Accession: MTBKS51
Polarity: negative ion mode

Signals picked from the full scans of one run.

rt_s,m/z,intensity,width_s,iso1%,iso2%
1105,146.942,4.1e1,11,-,-
1105,716.611,6.1e0,4,-,-
1105,206.970,1.6e1,4,-,-
1105,116.929,1.5e1,5,-,-
1105,322.828,5.1e0,3,-,-
1105,425.777,3.0e0,5,-,-
1106,263.870,3.7e1,4,-,-
1106,129.937,3.0e0,4,-,-
1107,254.832,4.1e0,4,-,-
1107,114.949,4.1e0,3,-,-
1107,583.695,3.0e0,8,-,-
1107,181.886,2.0e0,4,-,-
1107,134.869,4.1e0,3,-,-
1108,104.918,2.0e0,5,-,-
1108,101.943,8.1e0,9,-,-
1108,294.830,7.1e0,6,-,-
1108,512.714,4.1e0,3,-,-
1109,152.905,1.9e1,6,-,-
1109,190.880,8.1e0,4,-,-
1109,180.906,5.1e0,4,-,-
1110,180.897,5.9e0,5,-,-
1110,558.677,2.0e0,5,-,-
1110,190.928,3.5e1,14,-,-
1110,174.879,1.9e1,8,-,-
1110,219.883,3.0e0,4,-,-
1111,206.919,4.1e0,4,-,-
1111,660.655,2.0e0,5,-,-
1111,334.790,1.3e1,4,-,-
1112,156.897,1.3e1,4,-,-
1112,105.937,5.1e0,4,-,-
1113,116.926,1.7e1,4,-,-
1113,129.932,3.0e0,5,-,-
1113,605.622,3.0e0,4,-,-
1113,522.696,3.0e0,3,-,-
1114,162.984,1.4e1,9,-,-
1114,436.740,4.1e0,2,-,-
1114,361.810,2.0e0,3,-,-
1114,150.920,9.1e0,6,-,-
1114,322.839,7.1e0,3,-,-
1114,340.839,3.0e0,4,-,-
1114,114.952,3.0e0,4,-,-
1114,131.879,2.0e0,3,-,-
1115,173.874,2.8e1,5,-,-
1115,297.850,3.0e0,4,-,-
1115,430.715,2.0e0,3,-,-
1115,146.938,3.1e1,10,-,-
1115,178.855,3.0e0,5,-,-
1116,336.857,1.4e1,5,-,-
1116,178.977,1.3e1,7,-,-
1116,115.918,5.9e0,6,-,-
1116,174.879,1.9e1,5,-,-
1116,720.600,3.0e0,4,-,-
1116,532.679,2.0e0,3,-,-
1116,519.714,2.0e0,5,-,-
1117,186.887,1.2e1,4,-,-
1117,162.987,8.1e0,5,-,-
1117,103.916,8.1e0,4,-,-
1117,215.832,6.1e0,6,-,-
1117,104.929,4.1e0,5,-,-
1117,217.858,2.6e1,8,-,-
1117,480.726,6.0e0,4,-,-
1118,137.011,4.1e1,6,-,-
1118,541.687,5.1e0,4,-,-
1118,118.943,4.1e0,13,-,-
1118,180.892,5.1e0,5,-,-
1118,335.804,4.1e0,4,-,-
1119,183.012,1.2e1,7,-,-
1120,134.989,1.6e1,5,-,-
1120,178.982,9.7e0,5,-,-
1120,180.969,2.0e0,6,-,-
1120,379.794,7.1e0,4,-,-
1120,194.911,3.0e0,6,-,-
1121,116.928,1.4e1,17,-,-
1121,162.894,1.4e1,4,-,-
1121,152.899,1.1e1,6,-,-
1121,129.883,7.8e0,3,-,-
1121,128.928,5.1e0,4,-,-
1121,146.940,3.1e1,3,-,-
1121,183.016,2.1e1,7,-,-
1121,160.894,1.0e1,8,-,-
1122,217.862,2.2e1,7,-,-
1122,364.802,7.1e0,4,-,-
1122,278.840,5.1e0,4,-,-
1122,656.678,3.0e0,4,-,-
1123,173.872,2.1e1,11,-,-
1123,105.935,5.6e0,4,-,-
1123,537.775,2.0e0,4,-,-
1124,161.897,7.1e0,5,-,-
1124,344.853,5.1e0,3,-,-
1124,229.026,4.1e0,8,-,-
1124,190.934,3.1e1,3,-,-
1124,130.943,5.1e0,5,-,-
1124,457.793,4.1e0,5,-,-
1125,172.884,4.1e0,5,-,-
1126,470.778,4.1e0,4,-,-
1126,307.854,1.5e1,4,-,-
1127,146.937,2.8e1,9,-,-
1127,217.867,1.6e1,5,-,-
1127,103.922,1.3e1,5,-,-
1128,146.941,3.2e1,4,-,-
1128,134.991,1.1e1,5,-,-
1128,530.722,2.0e0,5,-,-
1129,150.915,1.1e1,4,-,-
1129,194.912,4.1e0,4,-,-
1129,190.928,3.0e1,5,-,-
1129,194.907,4.1e0,4,-,-
1130,115.919,5.1e0,5,-,-
1130,214.837,2.0e0,5,-,-
1130,206.972,2.1e1,7,-,-
1130,645.649,3.0e0,5,-,-
1131,395.802,4.1e0,5,-,-
1131,148.894,2.0e0,5,-,-
1131,156.897,1.0e1,4,-,-
1131,146.898,4.1e0,4,-,-
1132,134.987,1.4e1,4,-,-
1132,330.786,2.0e0,3,-,-
1132,151.920,2.0e0,5,-,-
1133,183.019,1.5e1,6,-,-
1133,116.932,1.2e1,4,-,-
1134,307.859,1.4e1,3,-,-
1134,469.773,7.1e0,5,-,-
1134,134.867,8.1e0,6,-,-
1134,620.019,4.1e0,5,-,-
1134,481.740,2.0e0,6,-,-
1135,101.945,5.1e0,3,-,-
1135,387.813,2.0e0,5,-,-
1136,615.701,5.1e0,4,-,-
1136,145.928,1.5e1,4,-,-
1136,156.893,9.1e0,5,-,-
1136,138.014,3.3e0,4,-,-
1136,736.562,2.0e0,4,-,-
1137,218.869,1.3e1,4,-,-
1138,129.878,4.1e0,3,-,-
1139,262.854,1.4e1,3,-,-
1139,520.707,3.0e0,5,-,-
1140,148.902,4.1e0,4,-,-
1140,136.913,3.0e0,5,-,-
1140,346.775,2.0e0,7,-,-
1141,146.941,2.7e1,12,-,-
1141,178.978,1.4e1,5,-,-
1141,379.791,8.1e0,6,-,-
1141,180.903,8.1e0,4,-,-
1141,570.729,3.0e0,3,-,-
1142,103.922,1.4e1,9,-,-
1142,542.711,4.1e0,3,-,-
1142,210.948,3.0e0,5,-,-
1142,152.905,8.1e0,10,-,-
1143,150.912,4.1e0,4,-,-
1144,267.850,2.0e0,4,-,-
1144,138.012,3.0e0,4,-,-
1144,151.930,2.0e0,4,-,-
1145,263.868,1.3e1,4,-,-
1145,134.989,1.3e1,9,-,-
1145,160.898,8.1e0,4,-,-
1145,147.879,2.0e0,3,-,-
1146,218.873,1.0e1,6,-,-
1147,262.853,1.5e1,3,-,-
1147,352.847,1.6e1,5,-,-
1147,116.928,1.5e1,12,-,-
1147,174.876,1.1e1,7,-,-
1147,453.789,4.1e0,5,-,-
1148,202.933,3.0e0,5,-,-
1149,144.943,2.0e0,4,-,-
1149,178.985,1.1e1,4,-,-
1149,469.780,6.1e0,3,-,-
1150,156.896,7.2e0,5,-,-
1150,194.896,3.0e0,6,-,-
1151,217.864,1.5e1,6,-,-
1152,206.976,1.7e1,7,-,-
1152,145.931,1.0e1,8,-,-
1153,262.859,1.2e1,6,-,-
1153,118.939,4.1e0,4,-,-
1153,173.873,1.8e1,5,-,-
1153,147.889,4.1e0,2,-,-
1154,180.900,7.1e0,8,-,-
1155,146.940,2.0e1,4,-,-
1155,183.017,1.5e1,8,-,-
1155,161.892,5.1e0,4,-,-
1155,117.942,4.6e0,5,-,-
1155,305.852,2.0e0,4,-,-
1156,162.896,9.9e0,6,-,-
1156,234.910,4.1e0,3,-,-
1156,104.930,3.9e0,3,-,-
1156,129.878,3.6e0,3,-,-
1156,182.905,2.0e0,5,-,-
1156,190.928,2.4e1,6,-,-
1156,164.897,9.1e0,3,-,-
1156,180.973,3.0e0,7,-,-
1156,246.927,2.0e0,5,-,-
1157,178.978,1.1e1,3,-,-
1157,229.019,5.1e0,7,-,-
1158,144.950,3.0e0,6,-,-
1158,134.990,1.3e1,9,-,-
1158,145.935,9.1e0,4,-,-
1158,275.015,2.0e0,6,-,-
1159,162.979,1.1e1,5,-,-
1159,158.892,1.0e1,5,-,-
1159,206.975,1.7e1,3,-,-
1160,162.902,1.2e1,5,-,-
1160,100.934,5.1e0,5,-,-
1160,210.943,7.4e0,4,-,-
1161,101.942,5.1e0,9,-,-
1161,140.893,2.0e0,6,-,-
1161,146.939,1.6e1,7,-,-
1162,262.859,1.3e1,7,-,-
1162,134.986,1.4e1,6,-,-
1163,152.905,5.1e0,5,-,-
1164,217.864,1.3e1,5,-,-
1165,207.931,3.0e0,4,-,-
1165,129.883,4.1e0,3,-,-
1166,150.920,4.1e0,4,-,-
